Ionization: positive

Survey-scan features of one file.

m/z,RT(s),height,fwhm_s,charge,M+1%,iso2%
477.293,618,1.4e1,5,-,-,-
701.342,618,1.1e1,6,-,-,-
347.296,618,1.1e1,5,-,-,-
171.995,618,9.1e0,5,-,-,-
141.961,619,4.5e1,11,-,-,-
476.276,619,4.3e1,10,-,-,-
404.342,619,1.7e1,4,-,-,-
354.275,620,2.5e1,7,-,-,-
154.992,620,2.1e1,7,-,-,-
695.402,620,1.6e1,7,-,-,-
101.068,620,1.0e1,5,-,-,-
115.970,620,1.8e1,5,-,-,-
381.256,620,1.7e1,4,-,-,-
135.119,620,1.0e1,8,-,-,-
165.991,620,8.1e0,4,-,-,-
346.298,621,3.5e1,17,-,-,-
337.238,621,2.5e1,4,-,-,-
156.974,621,1.4e1,4,-,-,-
159.967,621,1.6e1,11,-,-,-
138.987,621,1.0e1,2,-,-,-
101.962,621,7.1e0,3,-,-,-
191.187,622,1.8e1,4,-,-,-
390.322,623,2.8e1,12,-,-,-
143.965,623,2.0e1,6,-,-,-
492.280,623,1.6e1,3,-,-,-
139.989,623,3.5e1,17,-,-,-
660.369,623,1.7e1,6,-,-,-
114.973,623,7.1e0,6,-,-,-
128.954,624,4.6e1,5,-,-,-
154.992,624,2.0e1,5,-,-,-
575.264,624,6.1e0,3,-,-,-
404.338,625,2.2e1,5,-,-,-
297.240,625,6.1e0,5,-,-,-
145.934,626,1.2e1,4,-,-,-
368.148,626,2.9e1,6,-,-,-
573.237,626,1.0e1,6,-,-,-
390.320,627,2.7e1,8,1,41,-
701.343,627,2.0e1,8,-,-,-
706.321,627,1.5e1,4,-,-,-
159.972,627,1.4e1,4,-,-,-
572.246,627,7.5e0,10,-,-,-
274.857,627,6.1e0,5,-,-,-
346.293,627,2.5e1,4,-,-,-
381.271,627,1.5e1,4,-,-,-
113.014,627,1.3e1,9,-,-,-
568.223,628,8.1e0,4,-,-,-
704.837,628,1.3e1,7,-,-,-
145.926,628,8.8e0,5,-,-,-
169.973,629,1.3e1,5,-,-,-
172.006,629,6.2e0,6,-,-,-
520.279,629,2.8e1,4,-,-,-
660.357,629,2.1e1,6,-,-,-
659.370,630,4.5e1,5,-,-,-
112.519,630,1.9e1,10,-,-,-
102.014,630,1.2e1,2,-,-,-
110.518,630,1.0e1,3,-,-,-
309.212,630,8.1e0,5,-,-,-
101.071,630,1.0e1,3,-,-,-
111.963,631,7.1e0,5,-,-,-
115.967,631,3.2e1,7,-,-,-
468.310,631,6.1e0,7,-,-,-
381.264,632,1.5e1,5,-,-,-
100.013,632,1.7e1,5,-,-,-
112.514,632,1.1e1,5,-,-,-
125.968,632,5.5e0,6,-,-,-
354.279,633,3.6e1,5,-,-,-
169.976,633,1.3e1,6,-,-,-
125.975,633,9.1e0,3,-,-,-
100.008,633,8.1e0,5,-,-,-
477.279,634,3.8e1,7,-,-,-
700.351,634,2.2e1,3,-,-,-
241.885,634,1.5e1,4,-,-,-
390.325,634,2.0e1,3,-,-,-
153.987,635,1.1e1,5,-,-,-
102.021,635,9.5e0,5,-,-,-
126.966,636,5.2e0,4,-,-,-
110.021,636,3.3e1,6,-,-,-
184.985,636,2.6e1,6,-,-,-
182.982,636,2.2e1,5,-,-,-
127.965,636,5.4e0,4,-,-,-
111.983,637,2.3e1,10,-,-,-
115.970,637,1.9e1,5,-,-,-
101.071,637,9.1e0,6,-,-,-
261.222,637,2.8e1,5,-,-,-
696.401,637,5.1e0,3,-,-,-
306.907,637,5.1e0,5,-,-,-
143.962,638,2.1e1,7,-,-,-
171.992,638,1.1e1,5,-,-,-
117.960,638,9.1e0,3,-,-,-
223.989,638,5.7e0,7,-,-,-
700.357,638,2.3e1,5,-,-,-
452.246,638,1.1e1,7,-,-,-
137.981,638,9.1e0,4,-,-,-
241.883,639,1.7e1,5,-,-,-
154.988,639,1.6e1,3,-,-,-
493.278,639,9.1e0,4,-,-,-
287.124,639,7.1e0,5,-,-,-
367.149,640,2.7e1,6,-,-,-
130.008,640,1.5e1,6,-,-,-
186.965,640,4.3e1,2,-,-,-
